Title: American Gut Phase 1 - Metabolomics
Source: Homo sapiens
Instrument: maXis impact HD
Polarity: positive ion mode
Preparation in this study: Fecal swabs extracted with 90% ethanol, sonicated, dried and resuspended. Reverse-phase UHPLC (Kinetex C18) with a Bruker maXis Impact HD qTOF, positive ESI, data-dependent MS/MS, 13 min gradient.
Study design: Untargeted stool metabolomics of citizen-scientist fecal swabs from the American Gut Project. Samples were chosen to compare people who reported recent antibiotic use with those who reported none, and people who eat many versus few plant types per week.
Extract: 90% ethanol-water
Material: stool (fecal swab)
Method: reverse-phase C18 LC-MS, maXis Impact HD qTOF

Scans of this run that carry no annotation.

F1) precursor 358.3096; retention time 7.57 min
	m/z:95.087, intensity:17
	m/z:96.088, intensity:14
	m/z:97.103, intensity:11
	m/z:135.117, intensity:13
	m/z:160.107, intensity:17
	m/z:161.116, intensity:9
	m/z:262.229, intensity:9
	m/z:310.308, intensity:11
	m/z:340.356, intensity:11
	m/z:358.310, intensity:100

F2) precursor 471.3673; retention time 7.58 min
	m/z:85.102, intensity:4
	m/z:149.132, intensity:5
	m/z:181.030, intensity:4
	m/z:187.057, intensity:4
	m/z:188.100, intensity:4
	m/z:283.266, intensity:6
	m/z:301.221, intensity:4
	m/z:425.180, intensity:4
	m/z:469.314, intensity:29
	m/z:471.364, intensity:100

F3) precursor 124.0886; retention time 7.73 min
	m/z:83.061, intensity:6
	m/z:90.945, intensity:2
	m/z:92.970, intensity:2
	m/z:124.088, intensity:100

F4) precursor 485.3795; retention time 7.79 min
	m/z:149.141, intensity:7
	m/z:175.105, intensity:7
	m/z:185.118, intensity:7
	m/z:235.252, intensity:7
	m/z:355.248, intensity:5
	m/z:368.336, intensity:6
	m/z:482.420, intensity:6
	m/z:483.351, intensity:8
	m/z:483.412, intensity:8
	m/z:485.380, intensity:100

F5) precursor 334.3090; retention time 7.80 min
	m/z:121.099, intensity:10
	m/z:163.146, intensity:8
	m/z:166.124, intensity:9
	m/z:240.271, intensity:10
	m/z:262.132, intensity:10
	m/z:278.123, intensity:9
	m/z:279.233, intensity:16
	m/z:332.299, intensity:18
	m/z:332.323, intensity:17
	m/z:334.309, intensity:100

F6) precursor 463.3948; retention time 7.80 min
	m/z:81.069, intensity:28
	m/z:89.063, intensity:28
	m/z:114.139, intensity:24
	m/z:192.113, intensity:20
	m/z:213.223, intensity:20
	m/z:263.276, intensity:24
	m/z:345.281, intensity:24
	m/z:405.293, intensity:100
	m/z:425.342, intensity:32
	m/z:444.352, intensity:22

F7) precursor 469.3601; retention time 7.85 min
	m/z:126.019, intensity:40
	m/z:159.094, intensity:54
	m/z:187.036, intensity:65
	m/z:188.074, intensity:65
	m/z:205.095, intensity:73
	m/z:289.289, intensity:57
	m/z:349.309, intensity:49
	m/z:349.344, intensity:32
	m/z:466.328, intensity:100
	m/z:467.394, intensity:34

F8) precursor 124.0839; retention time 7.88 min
	m/z:80.051, intensity:1
	m/z:84.057, intensity:2
	m/z:84.079, intensity:1
	m/z:124.087, intensity:100

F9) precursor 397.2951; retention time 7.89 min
	m/z:89.060, intensity:11
	m/z:133.073, intensity:12
	m/z:133.102, intensity:11
	m/z:157.101, intensity:13
	m/z:159.969, intensity:11
	m/z:169.079, intensity:14
	m/z:245.156, intensity:12
	m/z:285.156, intensity:11
	m/z:348.295, intensity:12
	m/z:397.291, intensity:100

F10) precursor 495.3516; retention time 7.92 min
	m/z:133.087, intensity:45
	m/z:177.108, intensity:14
	m/z:185.144, intensity:12
	m/z:186.103, intensity:12
	m/z:199.128, intensity:15
	m/z:268.284, intensity:11
	m/z:311.295, intensity:100
	m/z:312.299, intensity:19
	m/z:425.281, intensity:26
	m/z:493.348, intensity:29

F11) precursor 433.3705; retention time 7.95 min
	m/z:89.059, intensity:6
	m/z:92.052, intensity:6
	m/z:98.985, intensity:28
	m/z:122.072, intensity:8
	m/z:150.065, intensity:8
	m/z:151.076, intensity:100
	m/z:152.078, intensity:20
	m/z:195.135, intensity:7
	m/z:415.368, intensity:13
	m/z:431.305, intensity:9

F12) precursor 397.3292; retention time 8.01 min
	m/z:87.017, intensity:4
	m/z:113.060, intensity:3
	m/z:224.025, intensity:4
	m/z:310.313, intensity:4
	m/z:335.289, intensity:5
	m/z:337.322, intensity:5
	m/z:356.229, intensity:4
	m/z:379.310, intensity:4
	m/z:395.213, intensity:5
	m/z:397.331, intensity:100

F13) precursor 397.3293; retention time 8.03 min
	m/z:81.072, intensity:7
	m/z:103.038, intensity:7
	m/z:115.054, intensity:7
	m/z:126.139, intensity:5
	m/z:169.109, intensity:5
	m/z:251.189, intensity:5
	m/z:254.195, intensity:6
	m/z:349.351, intensity:8
	m/z:395.325, intensity:16
	m/z:397.331, intensity:100

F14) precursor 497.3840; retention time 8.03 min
	m/z:95.085, intensity:86
	m/z:109.101, intensity:95
	m/z:137.131, intensity:76
	m/z:177.156, intensity:81
	m/z:199.131, intensity:92
	m/z:221.210, intensity:100
	m/z:245.229, intensity:78
	m/z:273.191, intensity:89
	m/z:494.531, intensity:81
	m/z:494.846, intensity:86

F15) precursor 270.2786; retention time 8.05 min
	m/z:85.102, intensity:6
	m/z:127.149, intensity:6
	m/z:195.115, intensity:4
	m/z:207.203, intensity:5
	m/z:218.855, intensity:4
	m/z:252.165, intensity:3
	m/z:270.282, intensity:100

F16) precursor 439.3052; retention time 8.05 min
	m/z:95.123, intensity:7
	m/z:123.115, intensity:10
	m/z:146.062, intensity:7
	m/z:165.143, intensity:7
	m/z:224.156, intensity:7
	m/z:240.239, intensity:8
	m/z:282.162, intensity:7
	m/z:321.321, intensity:10
	m/z:437.318, intensity:11
	m/z:439.299, intensity:100

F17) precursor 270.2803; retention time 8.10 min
	m/z:97.099, intensity:4
	m/z:102.092, intensity:5
	m/z:125.133, intensity:6
	m/z:188.144, intensity:4
	m/z:251.199, intensity:4
	m/z:254.120, intensity:4
	m/z:270.278, intensity:100

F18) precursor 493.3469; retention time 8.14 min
	m/z:79.055, intensity:9
	m/z:117.093, intensity:24
	m/z:159.129, intensity:9
	m/z:195.008, intensity:8
	m/z:238.063, intensity:9
	m/z:279.712, intensity:9
	m/z:373.334, intensity:9
	m/z:433.322, intensity:10
	m/z:469.329, intensity:8
	m/z:493.353, intensity:100

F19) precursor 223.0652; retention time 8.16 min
	m/z:121.102, intensity:12
	m/z:163.042, intensity:12
	m/z:163.070, intensity:9
	m/z:191.052, intensity:12
	m/z:200.976, intensity:10
	m/z:201.979, intensity:10
	m/z:207.033, intensity:26
	m/z:209.013, intensity:12
	m/z:217.098, intensity:15
	m/z:223.065, intensity:100

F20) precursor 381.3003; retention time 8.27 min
	m/z:83.087, intensity:4
	m/z:184.142, intensity:3
	m/z:193.202, intensity:3
	m/z:197.085, intensity:3
	m/z:253.140, intensity:3
	m/z:255.092, intensity:3
	m/z:331.318, intensity:3
	m/z:379.303, intensity:20
	m/z:379.367, intensity:3
	m/z:381.305, intensity:100

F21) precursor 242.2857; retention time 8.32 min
	m/z:85.100, intensity:6
	m/z:153.124, intensity:5
	m/z:165.170, intensity:11
	m/z:167.103, intensity:9
	m/z:199.167, intensity:7
	m/z:223.207, intensity:6
	m/z:242.287, intensity:100

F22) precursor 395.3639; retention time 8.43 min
	m/z:81.073, intensity:9
	m/z:82.071, intensity:7
	m/z:110.103, intensity:7
	m/z:137.130, intensity:7
	m/z:211.098, intensity:7
	m/z:215.109, intensity:8
	m/z:240.244, intensity:8
	m/z:343.340, intensity:9
	m/z:393.318, intensity:100
	m/z:395.364, intensity:27

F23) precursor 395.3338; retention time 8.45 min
	m/z:81.069, intensity:11
	m/z:83.077, intensity:9
	m/z:95.081, intensity:10
	m/z:107.093, intensity:11
	m/z:133.106, intensity:10
	m/z:145.103, intensity:19
	m/z:255.203, intensity:9
	m/z:343.341, intensity:13
	m/z:393.321, intensity:100
	m/z:395.334, intensity:77

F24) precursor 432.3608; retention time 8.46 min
	m/z:98.983, intensity:20
	m/z:135.083, intensity:12
	m/z:152.083, intensity:15
	m/z:164.083, intensity:24
	m/z:189.090, intensity:8
	m/z:190.095, intensity:9
	m/z:191.108, intensity:89
	m/z:192.110, intensity:7
	m/z:414.346, intensity:9
	m/z:432.361, intensity:100

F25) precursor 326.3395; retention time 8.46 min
	m/z:133.085, intensity:7
	m/z:161.068, intensity:8
	m/z:183.136, intensity:7
	m/z:229.203, intensity:7
	m/z:241.191, intensity:10
	m/z:255.101, intensity:8
	m/z:284.298, intensity:72
	m/z:285.299, intensity:26
	m/z:324.328, intensity:15
	m/z:326.341, intensity:100

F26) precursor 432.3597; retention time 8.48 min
	m/z:98.984, intensity:26
	m/z:151.075, intensity:19
	m/z:152.083, intensity:13
	m/z:164.085, intensity:33
	m/z:165.089, intensity:11
	m/z:189.093, intensity:15
	m/z:191.106, intensity:81
	m/z:325.313, intensity:10
	m/z:414.343, intensity:17
	m/z:432.359, intensity:100

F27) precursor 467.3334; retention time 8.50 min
	m/z:85.102, intensity:9
	m/z:163.145, intensity:9
	m/z:184.120, intensity:6
	m/z:227.206, intensity:6
	m/z:345.359, intensity:10
	m/z:411.368, intensity:8
	m/z:450.441, intensity:9
	m/z:464.382, intensity:9
	m/z:465.372, intensity:6
	m/z:467.338, intensity:100

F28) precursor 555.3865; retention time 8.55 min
	m/z:111.126, intensity:1
	m/z:225.157, intensity:1
	m/z:311.297, intensity:2
	m/z:358.854, intensity:1
	m/z:375.367, intensity:1
	m/z:437.367, intensity:1
	m/z:535.461, intensity:2
	m/z:553.352, intensity:2
	m/z:553.395, intensity:2
	m/z:555.387, intensity:100

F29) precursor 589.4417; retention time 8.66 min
	m/z:115.111, intensity:30
	m/z:117.090, intensity:100
	m/z:159.138, intensity:17
	m/z:173.150, intensity:35
	m/z:175.134, intensity:43
	m/z:233.173, intensity:29
	m/z:292.219, intensity:16
	m/z:310.316, intensity:35
	m/z:339.329, intensity:33
	m/z:586.041, intensity:21

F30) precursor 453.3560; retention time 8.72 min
	m/z:98.984, intensity:13
	m/z:111.120, intensity:4
	m/z:121.050, intensity:3
	m/z:167.077, intensity:3
	m/z:233.155, intensity:3
	m/z:272.281, intensity:4
	m/z:309.296, intensity:3
	m/z:395.343, intensity:4
	m/z:451.353, intensity:3
	m/z:453.356, intensity:100

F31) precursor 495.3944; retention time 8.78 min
	m/z:85.101, intensity:3
	m/z:98.985, intensity:100
	m/z:116.994, intensity:5
	m/z:267.172, intensity:12
	m/z:268.173, intensity:2
	m/z:435.363, intensity:13
	m/z:436.373, intensity:3
	m/z:437.368, intensity:3
	m/z:457.341, intensity:7
	m/z:493.355, intensity:2

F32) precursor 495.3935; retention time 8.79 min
	m/z:98.984, intensity:100
	m/z:116.997, intensity:10
	m/z:246.044, intensity:2
	m/z:267.174, intensity:27
	m/z:377.403, intensity:2
	m/z:435.359, intensity:25
	m/z:436.366, intensity:7
	m/z:457.340, intensity:5
	m/z:458.343, intensity:2

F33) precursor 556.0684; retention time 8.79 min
	m/z:95.087, intensity:7
	m/z:117.090, intensity:19
	m/z:123.089, intensity:7
	m/z:124.088, intensity:100
	m/z:175.132, intensity:10
	m/z:186.125, intensity:11
	m/z:215.141, intensity:11
	m/z:273.707, intensity:7
	m/z:487.330, intensity:10
	m/z:553.402, intensity:11

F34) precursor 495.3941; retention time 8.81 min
	m/z:98.984, intensity:100
	m/z:116.995, intensity:5
	m/z:267.172, intensity:15
	m/z:435.362, intensity:13
	m/z:436.368, intensity:6
	m/z:457.339, intensity:3

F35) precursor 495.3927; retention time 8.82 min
	m/z:95.085, intensity:2
	m/z:98.984, intensity:100
	m/z:116.995, intensity:4
	m/z:267.173, intensity:16
	m/z:268.176, intensity:3
	m/z:435.361, intensity:24
	m/z:436.358, intensity:6
	m/z:437.370, intensity:4
	m/z:457.344, intensity:4

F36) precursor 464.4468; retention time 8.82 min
	m/z:95.085, intensity:8
	m/z:98.989, intensity:10
	m/z:252.246, intensity:8
	m/z:253.271, intensity:12
	m/z:264.269, intensity:100
	m/z:265.273, intensity:23
	m/z:282.282, intensity:30
	m/z:345.349, intensity:11
	m/z:405.069, intensity:8
	m/z:464.442, intensity:71

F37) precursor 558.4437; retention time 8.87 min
	m/z:81.032, intensity:6
	m/z:98.984, intensity:11
	m/z:99.082, intensity:6
	m/z:117.090, intensity:20
	m/z:124.087, intensity:100
	m/z:125.078, intensity:10
	m/z:126.068, intensity:13
	m/z:175.138, intensity:9
	m/z:176.137, intensity:7
	m/z:186.125, intensity:13

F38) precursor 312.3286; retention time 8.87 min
	m/z:117.088, intensity:6
	m/z:156.079, intensity:6
	m/z:195.169, intensity:5
	m/z:205.065, intensity:5
	m/z:249.072, intensity:5
	m/z:279.240, intensity:7
	m/z:294.332, intensity:5
	m/z:310.297, intensity:5
	m/z:310.353, intensity:10
	m/z:312.327, intensity:100

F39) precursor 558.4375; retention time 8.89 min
	m/z:81.032, intensity:5
	m/z:98.987, intensity:6
	m/z:117.089, intensity:10
	m/z:123.092, intensity:11
	m/z:124.087, intensity:100
	m/z:125.085, intensity:7
	m/z:137.108, intensity:5
	m/z:186.127, intensity:6
	m/z:435.363, intensity:5
	m/z:555.425, intensity:9

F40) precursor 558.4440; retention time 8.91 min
	m/z:81.032, intensity:5
	m/z:98.983, intensity:5
	m/z:117.090, intensity:14
	m/z:123.091, intensity:18
	m/z:124.086, intensity:100
	m/z:125.088, intensity:13
	m/z:126.065, intensity:31
	m/z:186.125, intensity:5
	m/z:264.274, intensity:6
	m/z:555.427, intensity:6

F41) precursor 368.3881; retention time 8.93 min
	m/z:81.071, intensity:8
	m/z:83.087, intensity:13
	m/z:109.104, intensity:8
	m/z:144.139, intensity:17
	m/z:149.134, intensity:9
	m/z:229.157, intensity:7
	m/z:294.318, intensity:6
	m/z:298.317, intensity:9
	m/z:366.378, intensity:6
	m/z:368.392, intensity:100

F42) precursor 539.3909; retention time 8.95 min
	m/z:98.987, intensity:16
	m/z:101.072, intensity:14
	m/z:198.906, intensity:11
	m/z:202.092, intensity:8
	m/z:239.264, intensity:8
	m/z:271.203, intensity:10
	m/z:281.296, intensity:8
	m/z:282.278, intensity:38
	m/z:537.471, intensity:9
	m/z:539.392, intensity:100

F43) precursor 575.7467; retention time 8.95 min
	m/z:99.079, intensity:21
	m/z:117.092, intensity:100
	m/z:124.007, intensity:18
	m/z:175.132, intensity:47
	m/z:233.178, intensity:40
	m/z:244.163, intensity:22
	m/z:264.265, intensity:18
	m/z:273.185, intensity:16
	m/z:334.241, intensity:20
	m/z:573.410, intensity:16

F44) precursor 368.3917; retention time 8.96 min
	m/z:183.199, intensity:6
	m/z:185.173, intensity:5
	m/z:208.102, intensity:6
	m/z:241.107, intensity:5
	m/z:316.171, intensity:7
	m/z:350.361, intensity:6
	m/z:366.198, intensity:6
	m/z:366.316, intensity:8
	m/z:366.359, intensity:15
	m/z:368.388, intensity:100

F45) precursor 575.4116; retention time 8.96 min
	m/z:81.030, intensity:19
	m/z:99.081, intensity:11
	m/z:117.091, intensity:100
	m/z:175.132, intensity:46
	m/z:186.127, intensity:20
	m/z:206.143, intensity:10
	m/z:215.149, intensity:39
	m/z:233.174, intensity:36
	m/z:244.166, intensity:27
	m/z:575.409, intensity:32

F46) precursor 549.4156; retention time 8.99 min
	m/z:98.981, intensity:9
	m/z:116.104, intensity:7
	m/z:175.136, intensity:11
	m/z:291.225, intensity:8
	m/z:430.365, intensity:7
	m/z:435.349, intensity:9
	m/z:489.391, intensity:21
	m/z:490.398, intensity:15
	m/z:546.361, intensity:7
	m/z:549.411, intensity:100

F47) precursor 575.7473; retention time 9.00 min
	m/z:81.033, intensity:41
	m/z:99.079, intensity:28
	m/z:115.077, intensity:24
	m/z:117.093, intensity:100
	m/z:118.096, intensity:24
	m/z:175.130, intensity:72
	m/z:186.126, intensity:35
	m/z:233.172, intensity:45
	m/z:244.164, intensity:35
	m/z:573.362, intensity:24

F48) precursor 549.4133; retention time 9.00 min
	m/z:98.983, intensity:15
	m/z:111.119, intensity:12
	m/z:141.105, intensity:9
	m/z:165.094, intensity:14
	m/z:282.271, intensity:10
	m/z:435.363, intensity:17
	m/z:489.390, intensity:28
	m/z:546.417, intensity:11
	m/z:547.390, intensity:9
	m/z:549.413, intensity:100

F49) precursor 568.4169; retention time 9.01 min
	m/z:117.091, intensity:100
	m/z:175.132, intensity:82
	m/z:233.180, intensity:26
	m/z:282.278, intensity:42
	m/z:291.214, intensity:20
	m/z:299.298, intensity:14
	m/z:309.328, intensity:16
	m/z:310.310, intensity:33
	m/z:565.560, intensity:39
	m/z:566.574, intensity:26

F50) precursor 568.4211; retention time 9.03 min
	m/z:117.090, intensity:74
	m/z:146.112, intensity:21
	m/z:175.135, intensity:85
	m/z:233.174, intensity:59
	m/z:281.299, intensity:24
	m/z:282.277, intensity:100
	m/z:283.283, intensity:30
	m/z:310.310, intensity:49
	m/z:565.565, intensity:44
	m/z:566.567, intensity:32

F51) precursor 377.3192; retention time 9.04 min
	m/z:121.103, intensity:7
	m/z:125.132, intensity:20
	m/z:179.119, intensity:9
	m/z:197.130, intensity:9
	m/z:211.149, intensity:7
	m/z:227.209, intensity:9
	m/z:237.166, intensity:7
	m/z:251.176, intensity:7
	m/z:375.370, intensity:7
	m/z:377.323, intensity:100

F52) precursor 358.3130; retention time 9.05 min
	m/z:123.057, intensity:5
	m/z:150.110, intensity:5
	m/z:255.131, intensity:7
	m/z:258.190, intensity:5
	m/z:273.183, intensity:4
	m/z:342.274, intensity:8
	m/z:343.289, intensity:14
	m/z:356.051, intensity:5
	m/z:356.289, intensity:7
	m/z:358.313, intensity:100

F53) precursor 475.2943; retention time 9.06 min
	m/z:80.973, intensity:3
	m/z:98.984, intensity:100
	m/z:116.995, intensity:6
	m/z:251.050, intensity:4
	m/z:267.173, intensity:13
	m/z:307.111, intensity:3
	m/z:419.236, intensity:2
	m/z:435.358, intensity:16
	m/z:436.369, intensity:5
	m/z:473.351, intensity:2

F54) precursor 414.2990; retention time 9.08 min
	m/z:133.107, intensity:13
	m/z:136.123, intensity:11
	m/z:150.068, intensity:15
	m/z:151.072, intensity:26
	m/z:187.143, intensity:17
	m/z:201.159, intensity:23
	m/z:215.178, intensity:16
	m/z:339.266, intensity:14
	m/z:411.371, intensity:19
	m/z:414.296, intensity:100

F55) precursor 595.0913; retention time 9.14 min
	m/z:101.096, intensity:21
	m/z:115.076, intensity:30
	m/z:117.090, intensity:100
	m/z:175.134, intensity:76
	m/z:186.123, intensity:22
	m/z:215.146, intensity:36
	m/z:222.125, intensity:18
	m/z:244.163, intensity:29
	m/z:264.267, intensity:19
	m/z:310.311, intensity:24

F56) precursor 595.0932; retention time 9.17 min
	m/z:81.029, intensity:17
	m/z:117.090, intensity:100
	m/z:118.094, intensity:21
	m/z:175.135, intensity:91
	m/z:186.122, intensity:69
	m/z:196.141, intensity:17
	m/z:216.141, intensity:17
	m/z:233.177, intensity:46
	m/z:273.190, intensity:31
	m/z:291.209, intensity:22

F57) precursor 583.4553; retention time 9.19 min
	m/z:117.092, intensity:3
	m/z:118.094, intensity:3
	m/z:179.184, intensity:2
	m/z:233.168, intensity:3
	m/z:247.150, intensity:2
	m/z:435.357, intensity:3
	m/z:564.547, intensity:3
	m/z:581.415, intensity:8
	m/z:581.924, intensity:6
	m/z:583.454, intensity:100

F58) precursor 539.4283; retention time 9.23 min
	m/z:98.986, intensity:2
	m/z:101.070, intensity:4
	m/z:140.096, intensity:2
	m/z:167.065, intensity:2
	m/z:281.301, intensity:2
	m/z:282.281, intensity:15
	m/z:283.280, intensity:5
	m/z:284.292, intensity:3
	m/z:537.543, intensity:10
	m/z:539.428, intensity:100

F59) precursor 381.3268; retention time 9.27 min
	m/z:172.103, intensity:2
	m/z:174.114, intensity:3
	m/z:186.114, intensity:5
	m/z:187.124, intensity:32
	m/z:188.124, intensity:7
	m/z:200.131, intensity:3
	m/z:213.140, intensity:3
	m/z:247.240, intensity:4
	m/z:367.307, intensity:2
	m/z:381.326, intensity:100

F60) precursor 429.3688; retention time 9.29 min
	m/z:151.076, intensity:13
	m/z:165.056, intensity:15
	m/z:165.093, intensity:39
	m/z:167.070, intensity:66
	m/z:177.092, intensity:16
	m/z:191.103, intensity:16
	m/z:207.103, intensity:18
	m/z:427.302, intensity:35
	m/z:427.394, intensity:15
	m/z:429.374, intensity:100

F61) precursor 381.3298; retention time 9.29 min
	m/z:161.094, intensity:4
	m/z:173.106, intensity:10
	m/z:187.122, intensity:36
	m/z:188.126, intensity:10
	m/z:188.147, intensity:4
	m/z:208.084, intensity:4
	m/z:213.138, intensity:6
	m/z:228.176, intensity:4
	m/z:379.333, intensity:9
	m/z:381.327, intensity:100

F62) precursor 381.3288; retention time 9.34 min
	m/z:87.047, intensity:5
	m/z:154.142, intensity:5
	m/z:157.080, intensity:5
	m/z:172.104, intensity:6
	m/z:185.141, intensity:6
	m/z:186.113, intensity:11
	m/z:187.122, intensity:21
	m/z:199.128, intensity:6
	m/z:350.894, intensity:6
	m/z:381.325, intensity:100

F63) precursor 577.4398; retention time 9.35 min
	m/z:113.138, intensity:9
	m/z:139.104, intensity:7
	m/z:169.126, intensity:7
	m/z:256.225, intensity:8
	m/z:282.271, intensity:7
	m/z:336.240, intensity:7
	m/z:517.428, intensity:14
	m/z:574.512, intensity:8
	m/z:575.412, intensity:25
	m/z:577.442, intensity:100

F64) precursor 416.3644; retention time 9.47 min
	m/z:124.090, intensity:5
	m/z:150.068, intensity:18
	m/z:151.076, intensity:68
	m/z:152.080, intensity:13
	m/z:173.092, intensity:5
	m/z:177.090, intensity:7
	m/z:191.104, intensity:10
	m/z:205.123, intensity:7
	m/z:219.136, intensity:8
	m/z:416.364, intensity:100

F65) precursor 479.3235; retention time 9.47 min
	m/z:98.985, intensity:100
	m/z:116.998, intensity:3
	m/z:124.938, intensity:3
	m/z:169.198, intensity:4
	m/z:267.173, intensity:13
	m/z:311.135, intensity:8
	m/z:435.360, intensity:15
	m/z:436.360, intensity:7
	m/z:477.304, intensity:3
	m/z:479.323, intensity:31

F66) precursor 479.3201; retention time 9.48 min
	m/z:98.985, intensity:100
	m/z:116.995, intensity:15
	m/z:267.172, intensity:6
	m/z:269.185, intensity:5
	m/z:311.152, intensity:5
	m/z:431.412, intensity:4
	m/z:435.369, intensity:16
	m/z:436.361, intensity:12
	m/z:465.259, intensity:5
	m/z:479.326, intensity:39

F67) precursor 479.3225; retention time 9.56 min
	m/z:74.994, intensity:6
	m/z:98.984, intensity:100
	m/z:124.937, intensity:7
	m/z:191.106, intensity:3
	m/z:254.236, intensity:4
	m/z:267.172, intensity:6
	m/z:268.175, intensity:7
	m/z:435.365, intensity:11
	m/z:436.349, intensity:5
	m/z:479.325, intensity:86

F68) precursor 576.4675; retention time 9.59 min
	m/z:101.071, intensity:27
	m/z:104.047, intensity:34
	m/z:124.086, intensity:27
	m/z:140.083, intensity:25
	m/z:255.001, intensity:29
	m/z:273.149, intensity:26
	m/z:299.162, intensity:31
	m/z:517.419, intensity:53
	m/z:573.346, intensity:52
	m/z:576.462, intensity:100

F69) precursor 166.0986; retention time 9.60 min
	m/z:83.062, intensity:5
	m/z:84.046, intensity:3
	m/z:97.066, intensity:3
	m/z:98.060, intensity:3
	m/z:121.905, intensity:3
	m/z:124.087, intensity:82
	m/z:125.085, intensity:12
	m/z:148.083, intensity:6
	m/z:151.129, intensity:3
	m/z:166.098, intensity:100

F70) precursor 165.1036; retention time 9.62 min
	m/z:80.948, intensity:10
	m/z:82.068, intensity:6
	m/z:83.063, intensity:5
	m/z:107.064, intensity:5
	m/z:108.044, intensity:5
	m/z:123.078, intensity:5
	m/z:124.087, intensity:100
	m/z:125.070, intensity:10
	m/z:138.132, intensity:6
	m/z:148.091, intensity:4

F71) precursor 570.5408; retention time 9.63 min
	m/z:91.074, intensity:6
	m/z:132.101, intensity:10
	m/z:219.119, intensity:8
	m/z:284.292, intensity:20
	m/z:311.281, intensity:6
	m/z:552.545, intensity:27
	m/z:553.535, intensity:9
	m/z:567.462, intensity:14
	m/z:568.572, intensity:13
	m/z:570.544, intensity:100

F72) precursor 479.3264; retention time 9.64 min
	m/z:98.983, intensity:78
	m/z:109.100, intensity:5
	m/z:116.993, intensity:9
	m/z:124.941, intensity:11
	m/z:132.106, intensity:6
	m/z:163.056, intensity:7
	m/z:267.167, intensity:8
	m/z:435.365, intensity:25
	m/z:437.381, intensity:5
	m/z:479.322, intensity:100

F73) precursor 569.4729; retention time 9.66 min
	m/z:266.292, intensity:11
	m/z:300.313, intensity:13
	m/z:498.086, intensity:14
	m/z:534.522, intensity:12
	m/z:552.522, intensity:18
	m/z:553.546, intensity:16
	m/z:566.523, intensity:13
	m/z:566.552, intensity:11
	m/z:567.453, intensity:34
	m/z:569.474, intensity:100

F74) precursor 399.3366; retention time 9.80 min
	m/z:157.003, intensity:8
	m/z:186.104, intensity:6
	m/z:203.123, intensity:17
	m/z:204.120, intensity:12
	m/z:323.143, intensity:10
	m/z:381.167, intensity:10
	m/z:382.132, intensity:9
	m/z:384.317, intensity:6
	m/z:397.250, intensity:14
	m/z:399.338, intensity:100

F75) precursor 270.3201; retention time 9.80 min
	m/z:85.102, intensity:5
	m/z:121.091, intensity:7
	m/z:122.081, intensity:5
	m/z:146.082, intensity:5
	m/z:148.085, intensity:12
	m/z:230.139, intensity:14
	m/z:270.317, intensity:100

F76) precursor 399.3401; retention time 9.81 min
	m/z:123.037, intensity:9
	m/z:161.127, intensity:7
	m/z:198.107, intensity:8
	m/z:329.965, intensity:7
	m/z:337.125, intensity:7
	m/z:355.156, intensity:7
	m/z:396.973, intensity:7
	m/z:397.303, intensity:6
	m/z:397.335, intensity:8
	m/z:399.338, intensity:100

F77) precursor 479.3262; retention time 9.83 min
	m/z:98.983, intensity:29
	m/z:124.943, intensity:6
	m/z:160.114, intensity:4
	m/z:175.954, intensity:4
	m/z:311.102, intensity:7
	m/z:311.139, intensity:16
	m/z:409.288, intensity:5
	m/z:421.258, intensity:5
	m/z:461.279, intensity:5
	m/z:479.323, intensity:100

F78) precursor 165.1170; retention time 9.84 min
	m/z:82.067, intensity:5
	m/z:124.087, intensity:100
	m/z:125.069, intensity:8
	m/z:126.076, intensity:3
	m/z:148.089, intensity:9
	m/z:165.113, intensity:55

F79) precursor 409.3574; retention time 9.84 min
	m/z:151.008, intensity:9
	m/z:173.123, intensity:12
	m/z:187.123, intensity:44
	m/z:195.128, intensity:12
	m/z:197.101, intensity:7
	m/z:211.125, intensity:14
	m/z:213.131, intensity:10
	m/z:249.153, intensity:8
	m/z:367.240, intensity:7
	m/z:409.359, intensity:100

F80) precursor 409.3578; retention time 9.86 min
	m/z:174.113, intensity:7
	m/z:186.115, intensity:16
	m/z:187.122, intensity:65
	m/z:199.121, intensity:7
	m/z:212.127, intensity:7
	m/z:214.134, intensity:9
	m/z:297.238, intensity:7
	m/z:304.182, intensity:10
	m/z:392.189, intensity:10
	m/z:409.360, intensity:100

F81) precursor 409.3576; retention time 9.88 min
	m/z:157.101, intensity:4
	m/z:165.161, intensity:3
	m/z:169.087, intensity:3
	m/z:172.095, intensity:3
	m/z:186.114, intensity:3
	m/z:187.124, intensity:22
	m/z:188.128, intensity:4
	m/z:268.263, intensity:3
	m/z:407.350, intensity:4
	m/z:409.357, intensity:100

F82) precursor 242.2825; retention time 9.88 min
	m/z:85.105, intensity:91
	m/z:154.063, intensity:100
	m/z:200.081, intensity:82
	m/z:226.218, intensity:86
	m/z:240.229, intensity:77

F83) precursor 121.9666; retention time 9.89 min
	m/z:80.051, intensity:14
	m/z:81.071, intensity:15
	m/z:121.966, intensity:100

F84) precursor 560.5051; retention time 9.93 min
	m/z:175.148, intensity:7
	m/z:177.095, intensity:8
	m/z:256.267, intensity:9
	m/z:264.270, intensity:8
	m/z:282.273, intensity:7
	m/z:515.314, intensity:9
	m/z:516.356, intensity:13
	m/z:533.585, intensity:9
	m/z:558.424, intensity:8
	m/z:560.497, intensity:100

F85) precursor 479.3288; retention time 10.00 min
	m/z:98.985, intensity:6
	m/z:193.082, intensity:5
	m/z:259.010, intensity:5
	m/z:289.291, intensity:4
	m/z:409.296, intensity:7
	m/z:421.402, intensity:4
	m/z:452.401, intensity:4
	m/z:464.483, intensity:4
	m/z:476.426, intensity:5
	m/z:479.326, intensity:100

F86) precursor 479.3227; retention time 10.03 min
	m/z:124.937, intensity:5
	m/z:146.027, intensity:4
	m/z:157.103, intensity:3
	m/z:157.123, intensity:3
	m/z:169.194, intensity:3
	m/z:311.142, intensity:11
	m/z:401.265, intensity:3
	m/z:449.365, intensity:3
	m/z:477.411, intensity:9
	m/z:479.323, intensity:100

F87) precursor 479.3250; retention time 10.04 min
	m/z:98.983, intensity:11
	m/z:116.993, intensity:2
	m/z:165.059, intensity:2
	m/z:299.155, intensity:2
	m/z:311.136, intensity:3
	m/z:364.170, intensity:2
	m/z:435.354, intensity:4
	m/z:441.001, intensity:2
	m/z:477.408, intensity:5
	m/z:479.324, intensity:100

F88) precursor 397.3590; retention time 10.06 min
	m/z:158.962, intensity:5
	m/z:174.123, intensity:5
	m/z:186.118, intensity:7
	m/z:187.123, intensity:39
	m/z:199.121, intensity:13
	m/z:215.101, intensity:6
	m/z:233.143, intensity:6
	m/z:255.204, intensity:8
	m/z:395.316, intensity:6
	m/z:397.358, intensity:100

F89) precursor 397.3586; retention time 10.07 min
	m/z:133.088, intensity:4
	m/z:172.103, intensity:7
	m/z:187.123, intensity:23
	m/z:199.117, intensity:9
	m/z:230.986, intensity:4
	m/z:284.801, intensity:4
	m/z:295.175, intensity:6
	m/z:351.117, intensity:5
	m/z:395.179, intensity:6
	m/z:397.357, intensity:100

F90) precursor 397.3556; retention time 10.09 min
	m/z:155.965, intensity:4
	m/z:173.106, intensity:4
	m/z:185.109, intensity:4
	m/z:187.125, intensity:27
	m/z:200.130, intensity:4
	m/z:213.143, intensity:10
	m/z:379.233, intensity:4
	m/z:382.326, intensity:5
	m/z:395.258, intensity:4
	m/z:397.360, intensity:100

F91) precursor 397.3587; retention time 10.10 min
	m/z:135.120, intensity:2
	m/z:171.094, intensity:3
	m/z:173.112, intensity:3
	m/z:186.123, intensity:6
	m/z:187.124, intensity:18
	m/z:200.133, intensity:3
	m/z:213.140, intensity:5
	m/z:226.944, intensity:3
	m/z:227.152, intensity:4
	m/z:397.360, intensity:100

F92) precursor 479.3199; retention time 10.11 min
	m/z:98.984, intensity:7
	m/z:124.937, intensity:11
	m/z:188.089, intensity:3
	m/z:267.172, intensity:3
	m/z:311.136, intensity:10
	m/z:394.383, intensity:4
	m/z:413.008, intensity:4
	m/z:414.373, intensity:3
	m/z:435.362, intensity:3
	m/z:479.324, intensity:100

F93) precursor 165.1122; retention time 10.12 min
	m/z:83.057, intensity:14
	m/z:122.071, intensity:6
	m/z:123.091, intensity:8
	m/z:124.052, intensity:7
	m/z:124.086, intensity:91
	m/z:125.092, intensity:15
	m/z:126.073, intensity:8
	m/z:147.094, intensity:5
	m/z:148.095, intensity:8
	m/z:165.113, intensity:100

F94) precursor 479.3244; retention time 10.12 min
	m/z:98.984, intensity:7
	m/z:124.938, intensity:8
	m/z:189.096, intensity:3
	m/z:205.107, intensity:4
	m/z:226.961, intensity:3
	m/z:350.974, intensity:3
	m/z:352.235, intensity:3
	m/z:439.007, intensity:3
	m/z:439.404, intensity:3
	m/z:479.325, intensity:100

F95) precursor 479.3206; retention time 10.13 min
	m/z:83.090, intensity:4
	m/z:98.984, intensity:7
	m/z:142.951, intensity:3
	m/z:186.835, intensity:3
	m/z:301.283, intensity:5
	m/z:311.137, intensity:12
	m/z:322.248, intensity:4
	m/z:348.230, intensity:3
	m/z:414.979, intensity:3
	m/z:479.325, intensity:100

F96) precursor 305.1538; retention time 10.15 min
	m/z:91.057, intensity:19
	m/z:92.057, intensity:9
	m/z:190.007, intensity:10
	m/z:212.233, intensity:14
	m/z:220.063, intensity:9
	m/z:303.143, intensity:19
	m/z:305.157, intensity:100

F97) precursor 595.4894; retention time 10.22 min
	m/z:229.168, intensity:10
	m/z:284.305, intensity:9
	m/z:418.179, intensity:11
	m/z:533.278, intensity:7
	m/z:541.741, intensity:12
	m/z:592.383, intensity:7
	m/z:592.432, intensity:10
	m/z:593.446, intensity:8
	m/z:593.511, intensity:14
	m/z:595.492, intensity:100

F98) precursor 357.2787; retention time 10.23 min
	m/z:93.069, intensity:8
	m/z:109.103, intensity:9
	m/z:175.152, intensity:11
	m/z:196.140, intensity:10
	m/z:201.165, intensity:12
	m/z:237.188, intensity:12
	m/z:249.186, intensity:9
	m/z:339.268, intensity:13
	m/z:355.283, intensity:11
	m/z:357.276, intensity:100

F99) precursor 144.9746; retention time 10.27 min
	m/z:121.966, intensity:100
	m/z:131.962, intensity:14

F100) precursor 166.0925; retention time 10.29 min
	m/z:124.087, intensity:100
	m/z:125.069, intensity:5
